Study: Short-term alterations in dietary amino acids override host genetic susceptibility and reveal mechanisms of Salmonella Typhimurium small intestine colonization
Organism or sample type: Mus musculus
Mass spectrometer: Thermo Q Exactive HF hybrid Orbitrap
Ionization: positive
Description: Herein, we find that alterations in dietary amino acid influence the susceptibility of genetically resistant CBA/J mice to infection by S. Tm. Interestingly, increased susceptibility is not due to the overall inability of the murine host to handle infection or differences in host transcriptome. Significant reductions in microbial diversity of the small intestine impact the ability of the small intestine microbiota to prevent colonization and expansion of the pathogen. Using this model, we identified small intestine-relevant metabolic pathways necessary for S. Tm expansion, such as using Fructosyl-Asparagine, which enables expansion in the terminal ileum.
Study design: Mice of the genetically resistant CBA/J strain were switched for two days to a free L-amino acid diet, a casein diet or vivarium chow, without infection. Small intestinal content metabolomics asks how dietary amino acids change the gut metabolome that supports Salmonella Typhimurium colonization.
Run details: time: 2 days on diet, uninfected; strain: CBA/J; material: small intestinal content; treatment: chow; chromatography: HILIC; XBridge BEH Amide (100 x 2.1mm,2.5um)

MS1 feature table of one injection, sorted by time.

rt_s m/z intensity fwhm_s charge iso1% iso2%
183 560.3354 4.3e5 14 - - -
183 519.2979 8.6e5 19 - - -
183 1035.5942 5.8e5 17 - - -
183 482.2840 2.2e6 36 - - -
183 439.2419 2.0e6 22 - - -
184 1048.6165 3.4e6 17 - - -
184 500.2839 1.5e6 19 - - -
184 133.3307 1.3e6 15 - - -
184 536.4589 7.6e5 19 - - -
184 516.3170 6.5e5 13 - - -
184 561.3565 4.9e5 27 - - -
184 257.1131 4.7e5 8 - - -
185 482.2735 2.1e6 38 - - -
185 126.0219 1.7e6 2 - - -
185 291.0973 1.3e6 6 - - -
185 782.9590 1.2e6 15 2 70 -
185 1049.6197 2.1e6 16 - - -
185 1040.6046 1.2e6 16 - - -
185 1032.0912 1.0e6 10 - - -
185 159.1168 5.3e5 14 - - -
185 99.0918 4.2e5 4 - - -
185 533.3767 4.0e5 7 - - -
185 258.1449 3.9e5 6 - - -
185 790.9701 3.8e5 3 1 74 -
186 774.9462 4.3e5 3 2 73 -
186 534.3046 6.2e5 17 - - -
186 533.3693 5.4e5 1 - - -
186 533.2756 4.2e5 2 - - -
186 126.0219 1.9e6 10 - - -
186 280.1735 5.1e5 8 - - -
187 1041.6059 5.4e5 13 - - -
187 533.3063 2.1e6 18 1 24 -
187 533.3013 2.1e6 18 1 24 -
187 782.4576 1.2e6 14 - - -
187 283.1075 1.1e6 10 - - -
187 366.1547 7.6e5 7 1 22 -
187 91.0545 6.0e5 17 - - -
187 1033.0923 4.1e5 12 - - -
187 318.1811 2.2e6 10 1 24 -
187 533.2872 4.8e5 5 - - -
187 516.2806 4.7e5 5 - - -
187 519.3082 4.4e5 18 - - -
187 337.2524 4.2e5 14 - - -
187 365.1468 3.8e5 7 - - -
187 279.1702 3.0e6 8 - - -
188 559.3406 8.2e5 19 - - -
188 105.0699 5.4e5 12 - - -
188 1030.5777 1.7e6 17 - - -
188 158.1540 4.9e5 8 - - -
188 463.2704 1.5e6 19 1 20 -
188 773.9441 1.2e6 4 2 69 -
188 791.4720 4.0e5 3 - - -
188 1034.5933 2.0e6 17 - - -
188 1040.1029 1.2e6 12 1 81 28
188 533.3561 9.5e5 18 - - -
188 119.0854 4.5e5 8 - - -
189 1029.5743 2.5e6 17 - - -
189 500.2945 1.5e6 18 - - -
189 114.6189 9.4e5 17 - - -
189 1046.6017 4.2e5 11 - - -
189 423.1979 1.2e6 8 1 27 14
189 537.3274 6.8e5 18 - - -
189 271.1287 3.9e5 8 - - -
190 310.1469 3.9e5 11 - - -
190 483.2768 8.2e5 20 - - -
190 530.2191 7.3e5 20 - - -
190 534.3091 6.1e5 3 - - -
191 154.0975 2.1e6 3 - - -
191 744.4094 6.2e5 5 1 48 -
191 114.7304 5.0e5 17 - - -
191 133.3291 2.0e6 16 - - -
191 534.3522 5.8e5 9 - - -
191 229.1183 2.7e6 7 1 13 -
191 497.3043 1.2e6 17 - - -
191 137.0458 7.2e5 9 - - -
191 133.5799 5.3e5 21 - - -
191 533.3628 5.0e5 8 - - -
192 536.3342 2.0e6 19 - - -
193 501.2875 4.7e5 18 - - -
193 533.2876 4.2e5 3 - - -
193 154.0975 2.2e6 3 1 9 -
193 170.0924 6.0e5 7 - - -
193 533.3764 3.8e5 3 1 37 -
194 516.3169 5.0e5 4 - - -
194 516.2804 5.5e5 2 - - -
194 114.0661 3.1e6 1 - - -
194 92.0372 7.7e5 4 - - -
194 1027.5590 3.9e5 6 1 65 -
195 154.0975 2.1e6 4 - - -
195 74.0964 1.8e6 6 - - -
195 496.2723 9.5e5 17 - - -
195 246.1893 6.9e5 9 - - -
195 547.3409 2.4e6 15 - - -
195 189.0692 8.0e5 19 - - -
195 530.3149 6.6e5 18 - - -
196 139.0502 9.0e5 6 - - -
196 548.3444 6.8e5 16 - - -
196 186.0596 6.3e5 2 - - -
197 300.1552 1.9e6 6 - - -
197 360.2126 8.3e5 7 - - -
